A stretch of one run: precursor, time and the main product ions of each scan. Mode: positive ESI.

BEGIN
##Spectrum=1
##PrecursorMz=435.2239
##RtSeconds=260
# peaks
mass: 171.091, i: 23
mass: 213.131, i: 30
mass: 227.141, i: 21
mass: 246.120, i: 23
mass: 254.168, i: 28
mass: 263.143, i: 25
mass: 279.135, i: 39
mass: 280.142, i: 23
mass: 321.156, i: 29
mass: 357.171, i: 67
mass: 397.199, i: 44
mass: 415.212, i: 100
mass: 416.216, i: 19
mass: 435.219, i: 56
END

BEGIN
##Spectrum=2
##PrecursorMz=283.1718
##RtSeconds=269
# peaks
mass: 107.048, i: 100
mass: 189.122, i: 36
mass: 190.137, i: 16
mass: 210.196, i: 2
mass: 221.217, i: 4
mass: 247.175, i: 13
mass: 265.160, i: 12
mass: 283.171, i: 71
END

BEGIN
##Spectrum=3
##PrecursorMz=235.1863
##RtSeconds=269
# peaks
mass: 86.097, i: 100
mass: 87.116, i: 4
mass: 192.953, i: 12
mass: 212.001, i: 9
mass: 217.987, i: 13
END

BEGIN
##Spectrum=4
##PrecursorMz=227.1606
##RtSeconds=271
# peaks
mass: 85.106, i: 19
mass: 167.063, i: 8
mass: 175.148, i: 7
mass: 187.006, i: 14
mass: 193.164, i: 11
mass: 205.013, i: 11
mass: 209.114, i: 7
mass: 210.121, i: 7
mass: 227.164, i: 100
END

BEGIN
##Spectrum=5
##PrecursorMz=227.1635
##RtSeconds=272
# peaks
mass: 93.072, i: 7
mass: 113.965, i: 8
mass: 137.031, i: 9
mass: 149.130, i: 11
mass: 155.063, i: 6
mass: 168.032, i: 9
mass: 181.090, i: 4
mass: 186.032, i: 9
mass: 186.147, i: 6
mass: 204.019, i: 13
mass: 227.161, i: 100
END

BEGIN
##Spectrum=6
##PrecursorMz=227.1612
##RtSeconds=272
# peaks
mass: 75.790, i: 4
mass: 175.141, i: 8
mass: 227.161, i: 100
END

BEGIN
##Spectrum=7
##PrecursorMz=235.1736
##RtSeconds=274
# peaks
mass: 86.093, i: 100
mass: 87.103, i: 29
mass: 159.013, i: 20
mass: 177.020, i: 16
mass: 212.954, i: 7
mass: 229.991, i: 30
END

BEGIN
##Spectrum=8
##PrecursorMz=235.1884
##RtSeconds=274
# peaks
mass: 86.098, i: 100
mass: 87.101, i: 15
mass: 101.058, i: 15
mass: 164.105, i: 13
mass: 179.102, i: 19
mass: 219.078, i: 18
mass: 229.991, i: 10
END

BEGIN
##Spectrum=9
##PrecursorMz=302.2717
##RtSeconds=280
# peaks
mass: 95.083, i: 7
mass: 107.070, i: 8
mass: 109.098, i: 6
mass: 183.171, i: 6
mass: 236.237, i: 12
mass: 237.239, i: 10
mass: 243.090, i: 6
mass: 249.221, i: 5
mass: 264.231, i: 10
mass: 265.237, i: 5
mass: 266.245, i: 100
mass: 267.245, i: 13
mass: 284.251, i: 21
mass: 302.270, i: 23
END

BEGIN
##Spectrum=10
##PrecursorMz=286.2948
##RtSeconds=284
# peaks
mass: 86.092, i: 5
mass: 127.076, i: 5
mass: 169.087, i: 3
mass: 183.169, i: 2
mass: 191.055, i: 2
mass: 240.025, i: 3
mass: 240.232, i: 100
mass: 241.233, i: 24
mass: 245.075, i: 2
mass: 251.193, i: 2
mass: 265.086, i: 3
mass: 267.265, i: 2
mass: 271.157, i: 4
mass: 286.291, i: 35
END

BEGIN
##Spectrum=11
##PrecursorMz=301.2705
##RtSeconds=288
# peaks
mass: 183.175, i: 2
mass: 240.232, i: 100
mass: 241.237, i: 15
mass: 242.235, i: 1
END

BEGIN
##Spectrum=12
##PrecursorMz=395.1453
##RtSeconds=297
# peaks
mass: 262.072, i: 10
mass: 275.115, i: 9
mass: 283.125, i: 8
mass: 314.983, i: 10
mass: 319.237, i: 8
mass: 322.209, i: 9
mass: 335.134, i: 11
mass: 349.190, i: 10
mass: 373.114, i: 7
mass: 379.261, i: 7
mass: 379.300, i: 7
mass: 393.141, i: 13
mass: 393.315, i: 9
mass: 395.141, i: 100
END

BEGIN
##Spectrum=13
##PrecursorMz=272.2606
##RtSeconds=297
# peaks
mass: 107.087, i: 7
mass: 181.027, i: 5
mass: 183.182, i: 6
mass: 193.064, i: 5
mass: 235.216, i: 6
mass: 236.238, i: 8
mass: 248.976, i: 8
mass: 249.013, i: 6
mass: 253.231, i: 5
mass: 254.247, i: 100
mass: 255.247, i: 10
mass: 256.264, i: 6
mass: 269.085, i: 7
mass: 272.258, i: 15
END

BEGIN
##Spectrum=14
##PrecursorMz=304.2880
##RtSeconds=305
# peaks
mass: 159.010, i: 6
mass: 208.940, i: 5
mass: 242.247, i: 6
mass: 243.063, i: 5
mass: 248.050, i: 6
mass: 268.266, i: 9
mass: 269.212, i: 5
mass: 278.995, i: 2
mass: 281.934, i: 7
mass: 286.271, i: 14
mass: 304.285, i: 100
END

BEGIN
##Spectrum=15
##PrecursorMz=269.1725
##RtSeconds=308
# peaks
mass: 116.003, i: 11
mass: 126.029, i: 9
mass: 190.034, i: 8
mass: 211.094, i: 4
mass: 217.048, i: 6
mass: 226.191, i: 9
mass: 227.149, i: 10
mass: 269.175, i: 100
END

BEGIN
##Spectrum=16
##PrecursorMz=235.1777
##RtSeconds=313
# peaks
mass: 86.097, i: 12
mass: 86.992, i: 1
mass: 87.094, i: 2
mass: 99.992, i: 3
mass: 124.027, i: 3
mass: 140.998, i: 2
mass: 170.960, i: 2
mass: 188.961, i: 2
mass: 194.949, i: 2
mass: 213.959, i: 3
mass: 229.994, i: 2
mass: 235.180, i: 100
END

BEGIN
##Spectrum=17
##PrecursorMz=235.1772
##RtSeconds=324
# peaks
mass: 86.097, i: 53
mass: 131.953, i: 5
mass: 168.946, i: 4
mass: 196.033, i: 3
mass: 231.029, i: 3
mass: 235.181, i: 100
END

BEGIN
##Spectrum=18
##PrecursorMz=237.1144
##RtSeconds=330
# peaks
mass: 101.055, i: 11
mass: 119.048, i: 100
mass: 164.011, i: 15
mass: 218.046, i: 9
mass: 237.115, i: 25
END

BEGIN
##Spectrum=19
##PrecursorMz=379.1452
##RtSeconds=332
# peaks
mass: 184.074, i: 100
mass: 193.097, i: 23
mass: 195.145, i: 20
mass: 264.105, i: 60
mass: 347.076, i: 33
mass: 377.212, i: 30
END

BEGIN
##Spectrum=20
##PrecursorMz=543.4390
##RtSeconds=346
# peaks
mass: 90.055, i: 17
mass: 137.102, i: 7
mass: 183.184, i: 4
mass: 191.180, i: 6
mass: 251.175, i: 6
mass: 254.972, i: 4
mass: 271.073, i: 4
mass: 271.117, i: 5
mass: 272.222, i: 100
mass: 273.224, i: 7
mass: 295.183, i: 5
mass: 359.293, i: 4
mass: 484.195, i: 5
mass: 510.408, i: 6
END

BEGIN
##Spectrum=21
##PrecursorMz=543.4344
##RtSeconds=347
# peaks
mass: 90.056, i: 12
mass: 117.097, i: 6
mass: 183.168, i: 9
mass: 227.133, i: 5
mass: 254.224, i: 8
mass: 259.929, i: 6
mass: 269.211, i: 9
mass: 272.222, i: 100
mass: 273.226, i: 26
mass: 274.239, i: 6
mass: 287.016, i: 8
mass: 356.152, i: 5
mass: 472.195, i: 5
mass: 527.400, i: 5
END

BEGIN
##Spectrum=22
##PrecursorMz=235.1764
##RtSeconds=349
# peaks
mass: 86.098, i: 17
mass: 97.064, i: 4
mass: 126.061, i: 4
mass: 174.986, i: 6
mass: 194.978, i: 2
mass: 235.179, i: 100
END

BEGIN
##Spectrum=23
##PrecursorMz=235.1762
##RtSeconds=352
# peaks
mass: 86.096, i: 100
mass: 177.089, i: 14
mass: 192.943, i: 13
mass: 193.119, i: 13
mass: 212.015, i: 3
END

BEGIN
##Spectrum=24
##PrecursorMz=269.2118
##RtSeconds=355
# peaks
mass: 183.003, i: 100
mass: 228.233, i: 42
mass: 244.086, i: 45
END

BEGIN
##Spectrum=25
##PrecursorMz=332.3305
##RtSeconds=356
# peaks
mass: 91.056, i: 14
mass: 107.067, i: 11
mass: 134.102, i: 11
mass: 179.101, i: 9
mass: 184.206, i: 10
mass: 208.128, i: 9
mass: 217.198, i: 9
mass: 230.137, i: 9
mass: 240.270, i: 11
mass: 251.109, i: 11
mass: 313.264, i: 7
mass: 330.009, i: 10
mass: 330.337, i: 9
mass: 332.328, i: 100
END

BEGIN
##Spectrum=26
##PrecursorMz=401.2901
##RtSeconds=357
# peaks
mass: 95.084, i: 11
mass: 109.031, i: 9
mass: 140.048, i: 2
mass: 263.154, i: 4
mass: 265.150, i: 6
mass: 296.303, i: 10
mass: 297.291, i: 6
mass: 339.247, i: 9
mass: 385.009, i: 6
mass: 399.034, i: 5
mass: 399.210, i: 3
mass: 401.287, i: 100
END

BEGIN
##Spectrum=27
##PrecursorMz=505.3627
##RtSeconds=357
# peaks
mass: 178.993, i: 9
mass: 179.015, i: 9
mass: 214.131, i: 10
mass: 236.998, i: 5
mass: 247.172, i: 5
mass: 259.046, i: 9
mass: 265.269, i: 8
mass: 319.211, i: 7
mass: 322.125, i: 6
mass: 322.309, i: 100
mass: 323.315, i: 15
mass: 324.310, i: 7
mass: 458.192, i: 8
mass: 503.256, i: 5
END

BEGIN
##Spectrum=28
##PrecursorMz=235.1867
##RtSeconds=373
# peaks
mass: 86.099, i: 100
mass: 125.031, i: 22
mass: 194.984, i: 20
mass: 210.949, i: 19
mass: 212.014, i: 12
mass: 217.144, i: 22
END

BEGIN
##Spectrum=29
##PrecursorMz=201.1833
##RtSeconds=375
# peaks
mass: 89.056, i: 13
mass: 117.089, i: 18
mass: 179.110, i: 3
mass: 182.119, i: 7
mass: 201.187, i: 100
END

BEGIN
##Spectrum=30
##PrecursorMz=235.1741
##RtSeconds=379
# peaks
mass: 86.096, i: 100
mass: 185.081, i: 18
mass: 194.083, i: 15
END

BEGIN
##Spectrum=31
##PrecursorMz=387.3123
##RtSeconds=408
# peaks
mass: 85.028, i: 19
mass: 116.075, i: 16
mass: 123.116, i: 13
mass: 131.073, i: 17
mass: 140.155, i: 13
mass: 177.118, i: 22
mass: 189.092, i: 13
mass: 193.126, i: 12
mass: 239.241, i: 71
mass: 240.241, i: 27
mass: 290.303, i: 12
mass: 307.278, i: 12
mass: 345.237, i: 14
mass: 387.316, i: 100
END

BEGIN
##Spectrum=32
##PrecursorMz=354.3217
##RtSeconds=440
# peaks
mass: 99.061, i: 16
mass: 115.058, i: 16
mass: 117.073, i: 31
mass: 118.075, i: 15
mass: 147.077, i: 14
mass: 203.139, i: 11
mass: 247.236, i: 17
mass: 265.249, i: 13
mass: 296.093, i: 13
mass: 313.287, i: 17
mass: 331.305, i: 100
mass: 332.302, i: 35
mass: 333.312, i: 12
mass: 339.295, i: 12
END

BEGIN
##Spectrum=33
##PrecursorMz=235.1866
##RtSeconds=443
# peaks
mass: 86.094, i: 100
END

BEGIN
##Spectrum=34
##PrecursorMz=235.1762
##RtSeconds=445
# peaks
mass: 86.096, i: 19
mass: 235.180, i: 100
END

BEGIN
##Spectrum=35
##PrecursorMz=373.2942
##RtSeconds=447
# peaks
mass: 145.123, i: 7
mass: 173.156, i: 7
mass: 174.155, i: 6
mass: 175.113, i: 6
mass: 201.119, i: 5
mass: 201.148, i: 100
mass: 202.152, i: 13
mass: 229.182, i: 94
mass: 230.186, i: 8
mass: 283.269, i: 6
mass: 355.078, i: 6
mass: 355.285, i: 97
mass: 356.284, i: 13
mass: 357.284, i: 8
END

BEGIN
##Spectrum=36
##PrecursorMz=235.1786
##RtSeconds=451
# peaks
mass: 86.096, i: 13
mass: 207.157, i: 5
mass: 235.180, i: 100
END

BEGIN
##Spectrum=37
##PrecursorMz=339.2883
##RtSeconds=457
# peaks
mass: 95.084, i: 2
mass: 97.065, i: 3
mass: 125.130, i: 3
mass: 191.176, i: 2
mass: 255.143, i: 2
mass: 279.093, i: 1
mass: 296.140, i: 3
mass: 322.274, i: 2
mass: 334.694, i: 1
mass: 339.285, i: 100
END

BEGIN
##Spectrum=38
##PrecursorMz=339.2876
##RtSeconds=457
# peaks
mass: 95.084, i: 1
mass: 183.216, i: 1
mass: 207.076, i: 1
mass: 223.127, i: 1
mass: 234.229, i: 1
mass: 285.263, i: 1
mass: 285.285, i: 1
mass: 336.056, i: 1
mass: 337.198, i: 1
mass: 339.286, i: 100
END

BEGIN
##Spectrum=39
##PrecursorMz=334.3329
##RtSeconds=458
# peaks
mass: 82.076, i: 7
mass: 89.057, i: 12
mass: 107.071, i: 100
mass: 113.136, i: 12
mass: 151.093, i: 9
mass: 255.069, i: 9
mass: 257.144, i: 7
mass: 272.875, i: 6
mass: 317.271, i: 8
mass: 317.306, i: 80
mass: 318.310, i: 25
END

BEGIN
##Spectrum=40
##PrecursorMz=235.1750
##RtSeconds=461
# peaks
mass: 86.099, i: 100
END

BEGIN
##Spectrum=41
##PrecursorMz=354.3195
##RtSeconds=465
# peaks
mass: 97.099, i: 5
mass: 99.061, i: 12
mass: 111.063, i: 7
mass: 117.073, i: 8
mass: 223.157, i: 5
mass: 286.284, i: 6
mass: 296.280, i: 5
mass: 313.288, i: 15
mass: 331.301, i: 74
mass: 332.305, i: 20
mass: 333.303, i: 7
mass: 335.253, i: 5
mass: 349.311, i: 10
mass: 354.323, i: 100
END

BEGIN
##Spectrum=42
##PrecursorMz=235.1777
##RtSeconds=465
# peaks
mass: 86.096, i: 33
mass: 109.100, i: 4
mass: 169.026, i: 5
mass: 235.182, i: 100
END

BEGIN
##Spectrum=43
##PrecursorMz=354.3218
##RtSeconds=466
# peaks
mass: 97.051, i: 11
mass: 99.062, i: 29
mass: 114.077, i: 9
mass: 123.118, i: 11
mass: 181.090, i: 9
mass: 195.206, i: 7
mass: 253.229, i: 7
mass: 296.294, i: 11
mass: 313.287, i: 16
mass: 314.295, i: 8
mass: 331.301, i: 76
mass: 332.312, i: 24
mass: 349.315, i: 21
mass: 354.320, i: 100
END

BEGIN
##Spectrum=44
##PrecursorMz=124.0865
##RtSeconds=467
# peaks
mass: 123.095, i: 13
mass: 124.038, i: 23
mass: 124.086, i: 100
mass: 124.176, i: 1
END

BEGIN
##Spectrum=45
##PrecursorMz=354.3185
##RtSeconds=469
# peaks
mass: 95.018, i: 6
mass: 99.060, i: 5
mass: 117.075, i: 8
mass: 131.089, i: 9
mass: 147.084, i: 10
mass: 165.098, i: 5
mass: 176.119, i: 5
mass: 215.180, i: 5
mass: 237.148, i: 7
mass: 313.305, i: 7
mass: 314.296, i: 9
mass: 331.303, i: 100
mass: 332.307, i: 21
mass: 354.320, i: 65
END

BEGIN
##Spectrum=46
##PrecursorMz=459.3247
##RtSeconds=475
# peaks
mass: 123.045, i: 8
mass: 133.046, i: 14
mass: 139.037, i: 12
mass: 139.152, i: 9
mass: 261.142, i: 10
mass: 279.151, i: 11
mass: 307.261, i: 8
mass: 385.189, i: 9
mass: 403.234, i: 10
mass: 420.338, i: 9
mass: 429.266, i: 8
mass: 457.294, i: 9
mass: 457.349, i: 8
mass: 459.326, i: 100
END

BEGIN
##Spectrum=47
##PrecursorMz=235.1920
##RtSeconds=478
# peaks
mass: 86.096, i: 100
mass: 194.094, i: 29
mass: 207.124, i: 17
END

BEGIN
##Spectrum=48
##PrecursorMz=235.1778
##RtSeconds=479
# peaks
mass: 86.097, i: 11
mass: 216.962, i: 2
mass: 235.181, i: 100
END

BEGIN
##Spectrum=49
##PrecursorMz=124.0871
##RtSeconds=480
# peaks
mass: 123.095, i: 2
mass: 124.036, i: 12
mass: 124.088, i: 100
END

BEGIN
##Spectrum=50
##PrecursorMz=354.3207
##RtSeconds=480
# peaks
mass: 93.037, i: 3
mass: 99.059, i: 3
mass: 105.039, i: 4
mass: 163.116, i: 3
mass: 169.132, i: 3
mass: 221.074, i: 4
mass: 245.228, i: 6
mass: 313.295, i: 11
mass: 314.296, i: 3
mass: 331.302, i: 79
mass: 332.311, i: 25
mass: 333.308, i: 4
mass: 349.313, i: 7
mass: 354.319, i: 100
END

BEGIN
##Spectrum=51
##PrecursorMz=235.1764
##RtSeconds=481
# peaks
mass: 86.096, i: 100
mass: 102.236, i: 10
mass: 133.082, i: 16
mass: 216.679, i: 9
END

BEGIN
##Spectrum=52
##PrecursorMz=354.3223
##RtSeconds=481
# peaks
mass: 95.018, i: 8
mass: 100.929, i: 5
mass: 131.091, i: 11
mass: 163.116, i: 7
mass: 190.096, i: 8
mass: 202.033, i: 7
mass: 203.177, i: 6
mass: 271.253, i: 6
mass: 285.157, i: 5
mass: 313.292, i: 13
mass: 331.304, i: 68
mass: 332.313, i: 32
mass: 349.305, i: 9
mass: 354.319, i: 100
END

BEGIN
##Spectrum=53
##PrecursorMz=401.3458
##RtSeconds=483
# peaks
mass: 155.148, i: 16
mass: 161.098, i: 27
mass: 162.131, i: 21
mass: 185.080, i: 20
mass: 200.150, i: 16
mass: 205.113, i: 16
mass: 223.106, i: 16
mass: 268.129, i: 15
mass: 283.239, i: 15
mass: 366.327, i: 23
mass: 383.322, i: 34
mass: 399.222, i: 19
mass: 399.352, i: 15
mass: 401.343, i: 100
END

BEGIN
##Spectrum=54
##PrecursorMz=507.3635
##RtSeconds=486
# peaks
mass: 195.088, i: 4
mass: 210.161, i: 5
mass: 220.172, i: 4
mass: 251.090, i: 3
mass: 313.293, i: 3
mass: 321.239, i: 4
mass: 343.200, i: 4
mass: 347.209, i: 4
mass: 359.286, i: 4
mass: 361.201, i: 4
mass: 381.300, i: 4
mass: 503.252, i: 3
mass: 505.234, i: 5
mass: 507.369, i: 100
END

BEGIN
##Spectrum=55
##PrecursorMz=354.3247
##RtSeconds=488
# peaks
mass: 77.008, i: 7
mass: 101.043, i: 7
mass: 129.076, i: 12
mass: 131.091, i: 13
mass: 145.103, i: 7
mass: 147.085, i: 11
mass: 165.106, i: 7
mass: 285.257, i: 6
mass: 301.223, i: 6
mass: 313.293, i: 11
mass: 315.295, i: 6
mass: 331.302, i: 100
mass: 332.306, i: 32
mass: 349.309, i: 8
END

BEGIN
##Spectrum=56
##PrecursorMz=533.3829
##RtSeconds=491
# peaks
mass: 83.085, i: 4
mass: 97.100, i: 3
mass: 101.057, i: 4
mass: 105.068, i: 5
mass: 125.128, i: 4
mass: 196.105, i: 4
mass: 251.129, i: 4
mass: 299.245, i: 5
mass: 351.178, i: 4
mass: 363.175, i: 4
mass: 413.202, i: 4
mass: 473.362, i: 4
mass: 530.287, i: 6
mass: 533.380, i: 100
END

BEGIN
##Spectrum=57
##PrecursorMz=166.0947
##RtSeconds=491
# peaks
mass: 123.092, i: 5
mass: 124.088, i: 18
mass: 125.089, i: 3
mass: 148.087, i: 4
mass: 166.098, i: 100
END

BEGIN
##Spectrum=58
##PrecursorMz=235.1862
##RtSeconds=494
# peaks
mass: 86.097, i: 19
mass: 133.085, i: 4
mass: 169.031, i: 4
mass: 191.012, i: 4
mass: 207.148, i: 3
mass: 235.183, i: 100
END

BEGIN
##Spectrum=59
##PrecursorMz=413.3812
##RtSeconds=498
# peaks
mass: 147.122, i: 32
mass: 159.119, i: 32
mass: 166.135, i: 19
mass: 171.007, i: 19
mass: 173.135, i: 37
mass: 189.023, i: 52
mass: 205.163, i: 19
mass: 215.190, i: 24
mass: 268.103, i: 22
mass: 273.215, i: 20
mass: 310.274, i: 19
mass: 311.280, i: 20
mass: 395.377, i: 29
mass: 413.378, i: 100
END

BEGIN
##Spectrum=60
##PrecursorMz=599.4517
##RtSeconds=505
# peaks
mass: 133.088, i: 8
mass: 135.079, i: 3
mass: 175.104, i: 4
mass: 225.265, i: 3
mass: 267.090, i: 3
mass: 283.245, i: 4
mass: 322.237, i: 3
mass: 369.264, i: 4
mass: 393.353, i: 3
mass: 419.284, i: 5
mass: 504.582, i: 4
mass: 597.400, i: 4
mass: 597.923, i: 4
mass: 599.449, i: 100
END

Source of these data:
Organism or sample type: Homo sapiens
Acquired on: maXis
Preparation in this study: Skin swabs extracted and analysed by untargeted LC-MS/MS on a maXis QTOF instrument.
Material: skin swab
Clinical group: healthy
Study: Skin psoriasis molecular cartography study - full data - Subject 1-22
